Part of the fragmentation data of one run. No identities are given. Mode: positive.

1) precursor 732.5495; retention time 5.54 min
M/Z, rel_int
117.0884, 209
124.0769, 192
131.0673, 214
233.1717, 296
297.1748, 181
307.1239, 176
309.2383, 170
385.2313, 181
389.6843, 159
429.2632, 203
483.4005, 170
557.2771, 154
571.2192, 165
695.3989, 159
715.5135, 187
729.3316, 159
729.9360, 176
732.5560, 999

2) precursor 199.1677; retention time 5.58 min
M/Z, rel_int
115.9557, 46
117.9513, 34
135.9294, 50
153.9851, 44
158.9600, 40
184.9916, 57
199.1681, 999

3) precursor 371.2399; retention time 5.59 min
M/Z, rel_int
128.0224, 12
141.0592, 9
142.0747, 8
150.1342, 9
151.1463, 10
199.1706, 20
209.0616, 9
210.0592, 8
229.9207, 9
245.1476, 10
259.0808, 11
273.9174, 8
336.3342, 8
349.0036, 10
351.1339, 11
354.6609, 8
369.3161, 11
371.2395, 999

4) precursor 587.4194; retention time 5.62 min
M/Z, rel_int
89.0590, 56
133.0845, 63
199.1680, 999
200.1710, 121
569.3914, 133
570.3982, 35
584.2715, 35
587.4188, 112

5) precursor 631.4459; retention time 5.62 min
M/Z, rel_int
89.0580, 56
133.0812, 43
177.1116, 38
199.1680, 999
200.1715, 109
613.4125, 89
614.4241, 27
631.4448, 174

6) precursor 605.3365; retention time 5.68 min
M/Z, rel_int
85.1035, 846
89.0583, 999
117.0866, 634
133.0844, 788
151.1399, 711
157.1026, 577
199.1618, 577
236.0397, 903
254.1289, 673
283.1655, 615
319.1257, 769
339.2554, 557
361.2303, 634
373.2500, 519
424.2876, 519
514.8011, 654
543.1387, 596
602.8809, 577

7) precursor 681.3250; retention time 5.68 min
M/Z, rel_int
89.0606, 30
133.0894, 39
161.0958, 26
181.0860, 34
205.0887, 26
208.1232, 35
235.1177, 26
501.2345, 41
502.2881, 27
516.8547, 26
548.3324, 25
563.2770, 43
568.6277, 27
621.2737, 37
623.3007, 30
671.4249, 25
677.2202, 26
679.4230, 999

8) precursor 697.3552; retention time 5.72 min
M/Z, rel_int
89.0579, 100
102.0677, 68
152.0713, 93
201.1130, 91
230.1495, 72
271.2046, 77
348.2444, 72
371.1638, 999
372.1653, 236
374.1756, 82
397.2343, 84
457.2569, 95
578.6127, 72
614.4631, 88
651.8934, 97
693.3981, 72
694.4012, 116
695.4010, 70

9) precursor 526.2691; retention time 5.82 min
M/Z, rel_int
95.0882, 127
112.1191, 103
133.0999, 184
147.1188, 179
162.1313, 131
175.1433, 98
203.1751, 198
326.6557, 105
345.2081, 514
365.1493, 96
403.2411, 129
405.2198, 679
411.1653, 158
465.2469, 999
466.2505, 198
523.2938, 272
524.2800, 227
526.2731, 521

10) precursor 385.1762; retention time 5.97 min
M/Z, rel_int
109.0652, 70
131.0863, 125
149.1299, 67
171.0062, 92
215.0958, 86
259.0308, 70
301.9461, 81
302.8185, 72
305.1974, 45
316.8633, 72
320.9791, 72
349.2778, 58
352.1882, 56
360.2195, 72
383.1833, 50
383.2500, 53
383.2828, 70
385.1787, 999

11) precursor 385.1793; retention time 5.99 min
M/Z, rel_int
81.0669, 37
84.0776, 51
97.1025, 58
103.0515, 42
117.0658, 78
117.0911, 30
131.0150, 53
133.0655, 110
137.0973, 53
177.1063, 39
179.0841, 53
224.1027, 42
244.9049, 55
251.1971, 42
258.1708, 37
342.2143, 39
383.2737, 58
385.1788, 999

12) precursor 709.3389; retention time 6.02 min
M/Z, rel_int
153.0880, 97
277.2164, 100
287.1390, 100
296.6937, 103
363.1896, 215
385.1765, 227
409.2409, 188
421.8068, 109
469.2568, 182
529.2823, 154
530.2794, 139
577.5253, 106
590.2994, 154
649.3120, 279
675.3484, 103
705.4557, 203
707.4236, 648
709.3461, 999

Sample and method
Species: Homo sapiens
MS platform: maXis impact HD
Preparation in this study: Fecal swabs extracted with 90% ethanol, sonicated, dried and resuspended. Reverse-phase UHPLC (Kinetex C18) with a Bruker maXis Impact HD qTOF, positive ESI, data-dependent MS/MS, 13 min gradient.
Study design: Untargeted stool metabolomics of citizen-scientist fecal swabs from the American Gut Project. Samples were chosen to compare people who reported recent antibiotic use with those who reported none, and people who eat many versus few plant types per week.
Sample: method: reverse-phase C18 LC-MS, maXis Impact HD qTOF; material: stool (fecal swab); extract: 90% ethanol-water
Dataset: American Gut Phase 1 - Metabolomics
